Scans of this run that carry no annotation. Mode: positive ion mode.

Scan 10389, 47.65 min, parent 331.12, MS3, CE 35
++++, over 50%: 303.147 | ++, 4 to 15%: 156.134

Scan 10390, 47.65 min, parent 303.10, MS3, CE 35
++++, over 50%: 156.114 | ++, 4 to 15%: 285.309 | +, up to 4%: 258.245

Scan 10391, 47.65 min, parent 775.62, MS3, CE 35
++++, over 50%: 662.446 | +++, 15 to 50%: 351.295; 563.482; 747.594 | ++, 4 to 15%: 323.321; 450.360; 467.563; 535.485; 634.504; 676.550; 757.575 | +, up to 4%: 368.307; 425.211; 464.269; 466.210; 678.046; 730.511

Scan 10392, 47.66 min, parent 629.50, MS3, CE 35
++++, over 50%: 351.284 | +++, 15 to 50%: 323.173 | ++, 4 to 15%: 466.516 | +, up to 4%: 195.011; 254.155; 270.421; 279.112; 420.515; 532.328; 542.410

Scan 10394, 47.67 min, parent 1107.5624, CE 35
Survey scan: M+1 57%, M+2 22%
++++, over 50%: 660.177; 881.019; 887.796; 893.466; 958.074; 975.944; 991.468; 993.333; 1008.047; 1073.949; 1089.614 | +++, 15 to 50%: 365.012; 544.150; 557.354; 577.624; 740.486; 813.278; 839.198; 845.512; 889.322; 895.492; 896.932; 953.505; 980.354; 1001.906; 1009.307; 1030.069; 1090.535

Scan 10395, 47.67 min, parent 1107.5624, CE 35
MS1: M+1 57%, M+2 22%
++++, over 50%: 1088.846 | +++, 15 to 50%: 410.250; 607.017; 629.532; 646.216; 745.783; 750.477; 768.639; 791.250; 821.315; 833.370; 854.295; 878.556; 879.715; 880.881; 905.649; 920.988; 952.719; 954.770; 961.565; 962.312; 977.251; 987.803; 994.554; 999.212; 1073.639; 1089.852; 1095.836

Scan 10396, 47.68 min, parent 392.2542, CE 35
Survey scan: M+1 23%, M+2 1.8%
++++, over 50%: 261.111 | ++, 4 to 15%: 227.060; 233.084 | +, up to 4%: 194.960; 374.160

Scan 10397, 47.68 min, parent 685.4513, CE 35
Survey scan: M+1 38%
++++, over 50%: 554.193 | +++, 15 to 50%: 425.216; 667.388 | ++, 4 to 15%: 326.114; 360.317; 397.186; 441.221; 455.131; 473.395; 526.346; 536.313; 568.250 | +, up to 4%: 212.990; 229.097; 281.209; 342.248; 437.145; 509.326; 666.276

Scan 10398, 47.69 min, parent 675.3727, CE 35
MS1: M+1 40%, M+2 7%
++++, over 50%: 300.198; 447.348; 544.243; 657.381 | +++, 15 to 50%: 526.248; 639.465 | ++, 4 to 15%: 379.024; 427.259; 455.170; 473.409; 492.244; 498.061; 516.376; 611.355 | +, up to 4%: 245.076; 282.179; 316.036; 376.148; 388.199; 413.323; 430.870; 431.485; 464.320; 510.373; 562.259; 638.804; 656.343; 665.718

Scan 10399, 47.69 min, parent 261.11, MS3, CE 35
++++, over 50%: 233.183

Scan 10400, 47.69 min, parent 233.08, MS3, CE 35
++++, over 50%: 120.004 | ++, 4 to 15%: 86.013; 188.141

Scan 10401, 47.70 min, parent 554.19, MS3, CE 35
++++, over 50%: 441.276; 455.171; 526.447; 536.351 | +++, 15 to 50%: 342.205; 378.232; 423.217; 425.254; 437.278; 509.300; 525.700 | ++, 4 to 15%: 213.015; 312.191; 326.044; 396.138; 409.046; 440.142; 469.467; 483.368; 491.158; 508.253 | +, up to 4%: 185.132; 227.258; 397.239; 410.203; 453.452; 518.412; 537.363

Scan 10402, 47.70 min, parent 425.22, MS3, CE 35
++++, over 50%: 326.186; 397.196 | +++, 15 to 50%: 312.137 | ++, 4 to 15%: 213.021; 308.288; 380.476 | +, up to 4%: 281.269; 340.334

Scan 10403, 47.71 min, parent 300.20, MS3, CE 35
++++, over 50%: 168.991 | +++, 15 to 50%: 141.051 | ++, 4 to 15%: 187.019; 203.065; 282.212

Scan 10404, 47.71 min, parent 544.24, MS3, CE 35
++++, over 50%: 351.182; 379.147; 431.264; 516.321; 526.415 | +++, 15 to 50%: 238.176; 397.335; 498.273 | ++, 4 to 15%: 323.124; 360.014; 401.320; 403.297; 413.143; 455.446; 472.743; 481.288; 499.466 | +, up to 4%: 262.222; 282.062; 300.238; 315.992; 318.189; 362.287; 376.419; 385.393; 410.250; 429.362; 525.015

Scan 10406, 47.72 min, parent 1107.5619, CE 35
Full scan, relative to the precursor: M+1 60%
++++, over 50%: 924.682; 1032.529; 1041.526; 1089.198; 1093.962 | +++, 15 to 50%: 464.361; 527.394; 553.473; 645.405; 665.562; 678.146; 751.597; 762.540; 764.867; 780.587; 787.302; 802.532; 832.750; 939.507; 944.919; 960.531; 975.662; 993.679; 1008.474; 1038.985; 1064.466; 1089.850; 1090.859

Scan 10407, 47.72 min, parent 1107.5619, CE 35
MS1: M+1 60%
++++, over 50%: 597.433; 854.372 | +++, 15 to 50%: 421.217; 457.264; 536.298; 615.382; 632.492; 659.318; 679.572; 799.507; 848.388; 894.571; 921.741; 943.552; 950.281; 959.504; 984.108; 991.218; 992.369; 1013.048; 1024.365; 1031.785; 1035.279; 1045.229; 1051.858; 1073.461; 1090.513; 1091.733

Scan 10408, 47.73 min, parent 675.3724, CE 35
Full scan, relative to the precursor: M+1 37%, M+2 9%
++++, over 50%: 300.148; 447.298; 544.247; 657.322 | +++, 15 to 50%: 473.258; 526.275; 639.270 | ++, 4 to 15%: 379.229; 427.111; 455.192; 492.283; 516.357 | +, up to 4%: 282.287; 316.185; 350.144; 351.175; 358.043; 376.384; 388.198; 413.188; 431.212; 562.328; 609.431; 610.807; 611.523; 626.794

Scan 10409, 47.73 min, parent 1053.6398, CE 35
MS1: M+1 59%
++++, over 50%: 629.433; 775.507 | ++, 4 to 15%: 351.181; 662.456; 742.475 | +, up to 4%: 563.554; 676.440

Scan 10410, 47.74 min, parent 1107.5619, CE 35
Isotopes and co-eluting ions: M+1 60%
++++, over 50%: 753.470; 805.584; 836.588; 967.675; 980.695; 1044.194; 1062.463; 1070.165; 1091.494 | +++, 15 to 50%: 365.307; 382.390; 471.223; 696.635; 769.267; 813.658; 848.336; 854.305; 894.814; 896.430; 943.004; 970.394; 977.645; 993.221; 1017.398; 1029.275; 1033.657; 1065.563; 1092.688

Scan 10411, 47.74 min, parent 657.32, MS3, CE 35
++++, over 50%: 492.271; 526.254; 639.356 | +++, 15 to 50%: 351.098; 413.156; 427.202; 455.102; 464.308; 544.337; 611.123 | ++, 4 to 15%: 300.208; 316.227; 330.321; 395.393; 429.219; 498.449; 629.558 | +, up to 4%: 262.961; 314.138; 376.136; 409.451; 489.423; 497.736; 510.314; 542.707; 593.886; 611.728; 640.494

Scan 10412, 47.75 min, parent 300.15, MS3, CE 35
++++, over 50%: 169.016 | +++, 15 to 50%: 141.031 | ++, 4 to 15%: 203.166; 282.206 | +, up to 4%: 186.982

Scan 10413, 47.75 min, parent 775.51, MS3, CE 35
++++, over 50%: 662.477 | +++, 15 to 50%: 351.321; 450.413; 563.414; 676.436; 747.562 | ++, 4 to 15%: 422.384; 524.331; 535.563; 634.499; 757.612 | +, up to 4%: 323.263; 646.511; 650.449; 730.029

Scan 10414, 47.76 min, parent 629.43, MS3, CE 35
++++, over 50%: 351.258 | +++, 15 to 50%: 323.296 | ++, 4 to 15%: 226.185; 252.347; 279.283; 466.108; 466.720; 532.327; 542.322 | +, up to 4%: 420.561

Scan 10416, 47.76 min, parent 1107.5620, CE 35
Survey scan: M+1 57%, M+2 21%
++++, over 50%: 439.137; 615.306; 854.383; 933.846; 1005.183; 1038.247; 1090.497 | +++, 15 to 50%: 457.388; 588.736; 633.178; 745.913; 840.658; 866.717; 896.766; 958.572; 988.253; 993.781; 1001.454; 1009.743; 1012.386; 1022.438; 1029.269; 1037.067; 1045.376; 1072.406; 1077.465; 1086.613; 1088.004

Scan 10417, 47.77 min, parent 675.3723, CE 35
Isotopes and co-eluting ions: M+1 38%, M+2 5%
++++, over 50%: 300.220; 447.271; 544.282; 657.328 | +++, 15 to 50%: 473.234; 526.186; 639.425 | ++, 4 to 15%: 376.063; 379.171; 431.182; 455.126; 492.174; 516.264; 611.293 | +, up to 4%: 316.148; 351.123; 388.200; 413.241; 427.219; 463.688; 498.448

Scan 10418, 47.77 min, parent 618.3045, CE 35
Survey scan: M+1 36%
++++, over 50%: 414.140 | +++, 15 to 50%: 386.267; 391.224; 600.336 | ++, 4 to 15%: 258.035; 369.289; 374.239; 462.260 | +, up to 4%: 228.019; 298.174; 572.300

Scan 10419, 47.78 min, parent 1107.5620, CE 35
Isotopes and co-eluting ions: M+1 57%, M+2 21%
++++, over 50%: 977.598; 1033.754; 1060.130; 1075.454; 1084.901 | +++, 15 to 50%: 524.424; 577.437; 635.458; 658.479; 699.435; 715.478; 728.212; 774.417; 778.634; 791.788; 797.649; 834.730; 854.513; 855.353; 878.486; 896.619; 951.068; 974.503; 989.468; 994.782; 995.633; 1036.570; 1091.712

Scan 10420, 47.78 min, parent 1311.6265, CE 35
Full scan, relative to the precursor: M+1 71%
++++, over 50%: 970.427; 1028.441; 1128.662; 1155.249; 1164.557; 1233.133; 1235.401; 1285.989 | +++, 15 to 50%: 617.426; 751.684; 871.614; 937.490; 1003.596; 1067.425; 1076.329; 1083.405; 1114.463; 1141.639; 1146.690; 1197.149; 1273.349; 1275.347; 1277.734; 1280.917; 1286.784; 1292.580; 1294.287; 1302.846

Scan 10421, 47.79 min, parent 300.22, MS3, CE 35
++++, over 50%: 169.015 | +++, 15 to 50%: 140.963 | ++, 4 to 15%: 202.957; 282.214 | +, up to 4%: 187.069; 253.886

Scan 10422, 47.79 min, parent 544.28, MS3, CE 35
++++, over 50%: 351.203; 379.115; 431.287; 516.344; 526.307 | +++, 15 to 50%: 238.175; 282.106; 385.194; 397.267; 413.200; 429.309; 498.067; 499.383 | ++, 4 to 15%: 245.164; 316.129; 323.001; 360.196; 403.181; 468.403; 471.434 | +, up to 4%: 166.929; 169.001; 298.060; 307.824; 373.942; 426.993; 481.056; 498.707

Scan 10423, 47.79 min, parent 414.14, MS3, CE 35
++++, over 50%: 386.255 | +++, 15 to 50%: 258.169; 369.227 | ++, 4 to 15%: 159.165; 228.125; 343.133; 370.422; 379.351; 396.282 | +, up to 4%: 197.277; 230.217; 397.333

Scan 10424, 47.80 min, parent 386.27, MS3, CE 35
++++, over 50%: 298.133; 369.279 | ++, 4 to 15%: 158.972; 255.254; 270.273; 351.252; 368.601 | +, up to 4%: 228.162; 258.178; 341.292

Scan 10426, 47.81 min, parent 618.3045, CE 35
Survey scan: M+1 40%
++++, over 50%: 414.189 | +++, 15 to 50%: 386.309; 391.314 | ++, 4 to 15%: 258.097; 369.231; 374.250; 462.297; 600.411 | +, up to 4%: 228.149; 298.254; 572.431

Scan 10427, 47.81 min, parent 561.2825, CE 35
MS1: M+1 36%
++++, over 50%: 391.159 | +++, 15 to 50%: 312.122; 357.144 | ++, 4 to 15%: 374.229; 445.206; 515.371; 543.159 | +, up to 4%: 245.203; 429.086; 462.277

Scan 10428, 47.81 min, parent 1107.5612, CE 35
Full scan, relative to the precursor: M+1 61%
++++, over 50%: 627.374; 863.433; 882.540; 986.381; 1022.209; 1064.643; 1079.650; 1091.514 | +++, 15 to 50%: 419.339; 478.358; 600.199; 645.506; 727.174; 808.363; 830.460; 841.321; 855.220; 895.601; 899.018; 906.485; 924.711; 941.532; 943.376; 987.256; 1009.055; 1012.327; 1065.635; 1073.405

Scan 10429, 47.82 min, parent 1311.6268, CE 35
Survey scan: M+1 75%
++++, over 50%: 1187.090; 1246.595; 1258.478; 1282.080 | +++, 15 to 50%: 502.019; 512.462; 651.402; 744.794; 778.552; 861.341; 872.585; 937.460; 1021.016; 1082.687; 1122.612; 1128.262; 1137.303; 1145.758; 1148.630; 1179.456; 1223.698; 1224.801; 1236.574; 1249.570; 1267.301; 1289.609; 1293.631; 1294.804

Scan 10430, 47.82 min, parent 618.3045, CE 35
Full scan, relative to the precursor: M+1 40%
++++, over 50%: 414.184 | +++, 15 to 50%: 386.235; 391.229; 415.207 | ++, 4 to 15%: 258.133; 369.214; 387.217; 392.289; 462.208; 600.306; 601.308 | +, up to 4%: 228.109; 298.109; 374.223

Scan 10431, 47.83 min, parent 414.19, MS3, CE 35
++++, over 50%: 386.152 | +++, 15 to 50%: 258.084; 369.146 | ++, 4 to 15%: 183.106; 228.036; 343.171; 370.325; 396.238 | +, up to 4%: 156.992; 159.052; 197.266; 315.221

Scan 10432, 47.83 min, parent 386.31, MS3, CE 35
++++, over 50%: 298.186; 369.291 | ++, 4 to 15%: 159.050; 228.026; 255.234; 270.104; 368.142 | +, up to 4%: 182.914; 230.145; 258.208; 341.262

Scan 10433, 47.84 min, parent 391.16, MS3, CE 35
++++, over 50%: 374.144 | +++, 15 to 50%: 245.161 | +, up to 4%: 129.990; 170.134; 346.234

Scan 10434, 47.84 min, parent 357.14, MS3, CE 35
++++, over 50%: 187.003; 312.201 | +++, 15 to 50%: 159.081; 171.119; 258.193 | ++, 4 to 15%: 143.052; 170.508; 197.121; 322.159; 339.366 | +, up to 4%: 314.401

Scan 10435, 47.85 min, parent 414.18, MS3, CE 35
++++, over 50%: 386.198 | +++, 15 to 50%: 258.076; 369.155 | ++, 4 to 15%: 228.067; 343.196; 370.294; 396.215 | +, up to 4%: 159.101; 183.017; 197.056; 298.128; 315.141; 379.317

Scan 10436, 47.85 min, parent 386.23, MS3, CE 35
++++, over 50%: 298.191; 369.207 | +++, 15 to 50%: 368.501 | ++, 4 to 15%: 159.023; 228.163; 255.140; 270.222 | +, up to 4%: 230.227; 341.295; 351.292

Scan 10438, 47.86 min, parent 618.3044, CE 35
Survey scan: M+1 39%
++++, over 50%: 414.218 | +++, 15 to 50%: 386.213; 391.252; 600.302 | ++, 4 to 15%: 258.163; 369.263; 462.225 | +, up to 4%: 228.067; 298.142; 374.291

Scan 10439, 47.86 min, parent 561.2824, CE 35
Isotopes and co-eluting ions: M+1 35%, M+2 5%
++++, over 50%: 391.277 | +++, 15 to 50%: 312.195; 357.208 | ++, 4 to 15%: 374.132; 515.221; 543.176 | +, up to 4%: 245.147; 429.231; 445.240; 462.247

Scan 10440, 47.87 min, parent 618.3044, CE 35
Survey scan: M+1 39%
++++, over 50%: 414.224 | +++, 15 to 50%: 386.271; 391.244; 415.141; 600.362 | ++, 4 to 15%: 258.145; 369.173; 387.304; 392.308; 462.206 | +, up to 4%: 228.145; 601.453

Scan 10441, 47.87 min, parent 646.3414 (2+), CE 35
++++, over 50%: 563.388; 729.379 | +++, 15 to 50%: 531.290; 1009.636; 1110.637 | ++, 4 to 15%: 385.285; 514.404; 515.329; 540.266; 555.915; 627.752; 628.392; 756.590; 794.451; 823.556; 1061.649; 1079.595 | +, up to 4%: 386.302; 411.309; 440.413; 469.195; 480.553; 496.382; 528.411; 636.975; 714.083; 799.353; 982.531

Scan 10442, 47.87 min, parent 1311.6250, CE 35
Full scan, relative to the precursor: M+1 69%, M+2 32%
++++, over 50%: 995.315; 1011.479; 1027.455; 1181.149; 1204.471; 1218.437; 1292.747 | +++, 15 to 50%: 504.375; 510.330; 580.388; 616.361; 754.566; 831.537; 928.330; 1031.452; 1032.854; 1036.605; 1065.576; 1082.462; 1110.357; 1137.794; 1161.530; 1215.699; 1224.725; 1226.970; 1227.580; 1229.570; 1253.380

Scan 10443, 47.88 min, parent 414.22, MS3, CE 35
++++, over 50%: 386.151 | +++, 15 to 50%: 258.140; 369.205 | ++, 4 to 15%: 228.066; 343.144; 370.318; 379.345; 396.266 | +, up to 4%: 156.978; 159.103; 182.924; 187.070; 197.103; 298.070; 315.055; 368.518

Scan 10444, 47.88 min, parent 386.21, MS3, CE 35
++++, over 50%: 298.148; 369.354 | +++, 15 to 50%: 368.659 | ++, 4 to 15%: 158.963; 228.112; 255.145; 270.278; 351.227 | +, up to 4%: 199.118; 312.139; 315.187; 341.281

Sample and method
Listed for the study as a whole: food metagenome, blank sample
Acquired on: LTQ-FT (Thermo Fisher Scientific)
This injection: organism: food metagenome; food: Natto
Title: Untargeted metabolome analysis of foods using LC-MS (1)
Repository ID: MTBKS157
